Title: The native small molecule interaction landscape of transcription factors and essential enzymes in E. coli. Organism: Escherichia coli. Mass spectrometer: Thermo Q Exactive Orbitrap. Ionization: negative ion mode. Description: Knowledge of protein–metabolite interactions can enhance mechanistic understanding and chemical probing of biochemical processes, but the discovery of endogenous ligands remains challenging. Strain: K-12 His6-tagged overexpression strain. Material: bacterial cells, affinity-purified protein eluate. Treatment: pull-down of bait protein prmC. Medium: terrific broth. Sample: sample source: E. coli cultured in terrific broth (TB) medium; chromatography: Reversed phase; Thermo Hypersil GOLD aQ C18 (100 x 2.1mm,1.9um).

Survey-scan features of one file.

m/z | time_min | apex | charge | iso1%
247.170 | 3.08 | 1.3e4 | - | -
149.079 | 3.08 | 1.3e4 | - | -
197.902 | 3.08 | 1.1e4 | - | -
251.128 | 3.08 | 1.1e4 | - | -
117.044 | 3.10 | 1.5e4 | - | -
161.063 | 3.10 | 1.2e4 | - | -
142.899 | 3.10 | 1.0e4 | - | -
269.078 | 3.12 | 2.7e4 | - | -
261.098 | 3.12 | 1.7e4 | - | -
227.986 | 3.12 | 1.5e4 | - | -
297.959 | 3.12 | 1.3e4 | - | -
118.997 | 3.12 | 1.2e4 | - | -
249.097 | 3.12 | 1.2e4 | - | -
125.899 | 3.14 | 4.0e4 | - | -
300.018 | 3.16 | 1.5e4 | - | -
116.042 | 3.16 | 1.4e4 | - | -
116.024 | 3.16 | 1.2e4 | - | -
120.080 | 3.16 | 1.1e4 | - | -
109.039 | 3.18 | 1.8e4 | - | -
226.108 | 3.18 | 1.6e4 | - | -
144.044 | 3.18 | 1.4e4 | - | -
132.995 | 3.18 | 1.0e4 | - | -
114.055 | 3.21 | 3.3e4 | - | -
247.170 | 3.21 | 1.5e4 | - | -
250.144 | 3.21 | 1.5e4 | - | -
402.006 | 3.21 | 1.3e4 | - | -
244.985 | 3.21 | 1.2e4 | - | -
231.123 | 3.21 | 1.2e4 | - | -
255.160 | 3.23 | 1.5e4 | - | -
193.050 | 3.23 | 1.3e4 | - | -
508.847 | 3.25 | 1.2e4 | - | -
281.139 | 3.25 | 1.2e4 | - | -
107.049 | 3.25 | 1.1e4 | - | -
240.124 | 3.27 | 1.7e4 | - | -
188.100 | 3.27 | 1.6e4 | - | -
304.900 | 3.27 | 1.3e4 | - | -
211.060 | 3.27 | 1.3e4 | - | -
168.102 | 3.31 | 1.3e4 | - | -
297.959 | 3.31 | 1.2e4 | - | -
128.070 | 3.33 | 2.2e4 | - | -
133.065 | 3.33 | 1.6e4 | - | -
237.087 | 3.33 | 1.4e4 | - | -
157.013 | 3.33 | 1.2e4 | - | -
179.019 | 3.33 | 1.2e4 | - | -
211.170 | 3.35 | 1.8e4 | - | -
259.082 | 3.35 | 1.7e4 | - | -
132.065 | 3.35 | 1.3e4 | - | -
221.117 | 3.35 | 1.2e4 | - | -
125.899 | 3.38 | 6.0e4 | - | -
235.118 | 3.38 | 2.2e4 | - | -
257.239 | 3.44 | 2.3e4 | - | -
341.288 | 3.44 | 1.7e4 | - | -
230.103 | 3.48 | 5.8e4 | - | -
199.043 | 3.48 | 3.2e4 | - | -
222.040 | 3.48 | 2.1e4 | - | -
242.103 | 3.48 | 2.1e4 | - | -
199.006 | 3.48 | 1.8e4 | - | -
204.087 | 3.48 | 1.5e4 | - | -
137.891 | 3.48 | 1.5e4 | - | -
193.035 | 3.48 | 1.2e4 | - | -
188.092 | 3.50 | 2.9e4 | - | -
150.956 | 3.50 | 2.2e4 | - | -
180.066 | 3.50 | 2.2e4 | - | -
137.096 | 3.50 | 1.3e4 | - | -
401.327 | 3.53 | 2.5e4 | - | -
158.992 | 3.53 | 1.9e4 | - | -
152.985 | 3.53 | 1.6e4 | - | -
234.932 | 3.53 | 1.4e4 | - | -
192.066 | 3.53 | 1.4e4 | - | -
299.113 | 3.53 | 1.2e4 | - | -
152.107 | 3.55 | 3.4e4 | - | -
305.124 | 3.55 | 2.2e4 | - | -
190.980 | 3.55 | 2.0e4 | - | -
186.084 | 3.57 | 1.4e4 | - | -
201.039 | 3.57 | 1.2e4 | - | -
256.082 | 3.59 | 2.7e4 | - | -
118.903 | 3.59 | 1.8e4 | - | -
468.855 | 3.59 | 1.5e4 | - | -
350.838 | 3.59 | 1.3e4 | - | -
245.066 | 3.61 | 1.2e4 | - | -
191.070 | 3.61 | 1.2e4 | - | -
329.160 | 3.61 | 1.2e4 | - | -
355.340 | 3.65 | 1.3e4 | - | -
291.145 | 3.67 | 5.8e4 | - | -
245.139 | 3.67 | 1.9e4 | - | -
319.139 | 3.67 | 1.8e4 | - | -
116.906 | 3.67 | 1.5e4 | - | -
231.175 | 3.67 | 1.3e4 | - | -
293.124 | 3.70 | 3.1e4 | - | -
270.134 | 3.70 | 1.7e4 | - | -
117.044 | 3.70 | 1.3e4 | - | -
123.055 | 3.70 | 1.2e4 | - | -
161.063 | 3.72 | 1.2e4 | - | -
144.054 | 3.72 | 1.1e4 | - | -
195.138 | 3.74 | 1.9e4 | - | -
237.134 | 3.74 | 1.8e4 | - | -
250.144 | 3.74 | 1.3e4 | - | -
194.081 | 3.74 | 1.2e4 | - | -
167.033 | 3.76 | 4.6e4 | - | -
307.139 | 3.76 | 1.9e4 | - | -
275.150 | 3.78 | 1.9e4 | - | -
233.190 | 3.78 | 1.4e4 | - | -
269.175 | 3.78 | 1.2e4 | - | -
226.994 | 3.80 | 2.9e4 | - | -
255.160 | 3.80 | 1.3e4 | - | -
125.899 | 3.82 | 9.1e4 | - | -
233.924 | 3.82 | 1.7e4 | - | -
334.150 | 3.85 | 4.6e4 | - | -
347.171 | 3.85 | 4.4e4 | - | -
194.045 | 3.85 | 2.7e4 | - | -
171.011 | 3.85 | 2.5e4 | - | -
317.124 | 3.85 | 1.5e4 | - | -
193.050 | 3.85 | 1.2e4 | - | -
242.212 | 3.85 | 1.1e4 | - | -
285.098 | 3.87 | 1.5e4 | - | -
151.042 | 3.89 | 2.1e4 | - | -
180.988 | 3.89 | 1.9e4 | - | -
187.115 | 3.89 | 1.5e4 | - | -
134.046 | 3.91 | 2.2e4 | - | -
209.118 | 3.91 | 1.6e4 | - | -
116.042 | 3.93 | 1.4e4 | - | -
196.024 | 3.93 | 1.3e4 | - | -
201.149 | 3.95 | 1.4e4 | - | -
259.082 | 3.99 | 1.7e4 | - | -
150.063 | 3.99 | 1.2e4 | - | -
168.102 | 4.02 | 2.4e4 | - | -
116.938 | 4.02 | 2.2e4 | - | -
269.077 | 4.02 | 1.8e4 | - | -
286.166 | 4.02 | 1.6e4 | - | -
209.154 | 4.02 | 1.2e4 | - | -
351.166 | 4.04 | 4.2e4 | - | -
202.108 | 4.04 | 3.6e4 | - | -
166.123 | 4.04 | 3.1e4 | - | -
158.992 | 4.04 | 1.8e4 | - | -
210.113 | 4.06 | 3.7e4 | - | -
135.047 | 4.06 | 1.8e4 | - | -
198.113 | 4.06 | 1.7e4 | - | -
170.035 | 4.08 | 2.3e4 | - | -
287.150 | 4.08 | 1.6e4 | - | -
211.060 | 4.08 | 1.2e4 | - | -
154.964 | 4.10 | 1.4e4 | - | -
107.016 | 4.10 | 1.4e4 | - | -
253.083 | 4.12 | 1.2e5 | - | -
309.170 | 4.12 | 5.1e4 | - | -
214.144 | 4.12 | 3.2e4 | - | -
349.186 | 4.12 | 2.9e4 | - | -
162.981 | 4.12 | 1.7e4 | - | -
165.091 | 4.12 | 1.7e4 | - | -
201.040 | 4.12 | 1.6e4 | - | -
167.107 | 4.12 | 1.5e4 | - | -
180.998 | 4.14 | 1.4e4 | - | -
293.175 | 4.16 | 1.4e4 | - | -
327.145 | 4.16 | 1.3e4 | - | -
144.054 | 4.16 | 1.3e4 | - | -
125.899 | 4.19 | 9.7e4 | - | -
405.212 | 4.21 | 2.7e4 | - | -
350.838 | 4.23 | 1.6e4 | - | -
187.115 | 4.23 | 1.5e4 | - | -
234.932 | 4.23 | 1.4e4 | - | -
149.096 | 4.23 | 1.3e4 | - | -
250.144 | 4.23 | 1.2e4 | - | -
311.186 | 4.25 | 4.8e4 | - | -
281.160 | 4.25 | 1.6e4 | - | -
148.039 | 4.25 | 1.1e4 | - | -
125.899 | 4.27 | 8.9e4 | - | -
393.213 | 4.27 | 5.4e4 | - | -
331.139 | 4.27 | 2.4e4 | - | -
161.035 | 4.27 | 1.8e4 | - | -
194.045 | 4.29 | 8.7e4 | - | -
409.207 | 4.29 | 1.9e4 | - | -
255.160 | 4.29 | 1.5e4 | - | -
242.139 | 4.29 | 1.4e4 | - | -
201.149 | 4.31 | 1.5e4 | - | -
121.031 | 4.34 | 5.0e4 | - | -
390.831 | 4.34 | 2.2e4 | - | -
270.215 | 4.34 | 1.5e4 | - | -
271.228 | 4.34 | 1.4e4 | - | -
245.139 | 4.38 | 1.6e4 | - | -
251.128 | 4.38 | 1.2e4 | - | -
456.803 | 4.40 | 2.1e4 | - | -
204.087 | 4.40 | 1.5e4 | - | -
317.123 | 4.40 | 1.3e4 | - | -
125.899 | 4.42 | 1.3e5 | - | -
232.924 | 4.42 | 1.2e5 | - | -
247.072 | 4.42 | 3.4e4 | - | -
226.006 | 4.42 | 2.4e4 | - | -
301.165 | 4.42 | 2.3e4 | - | -
227.004 | 4.42 | 2.2e4 | - | -
407.228 | 4.42 | 2.1e4 | - | -
233.924 | 4.42 | 1.9e4 | - | -
134.972 | 4.42 | 1.8e4 | - | -
249.097 | 4.42 | 1.7e4 | - | -
227.986 | 4.42 | 1.7e4 | - | -
242.103 | 4.42 | 1.6e4 | - | -
343.139 | 4.42 | 1.5e4 | - | -
197.902 | 4.42 | 1.5e4 | - | -
130.991 | 4.42 | 1.5e4 | - | -
219.050 | 4.42 | 1.5e4 | - | -
137.096 | 4.42 | 1.4e4 | - | -
169.069 | 4.42 | 1.3e4 | - | -
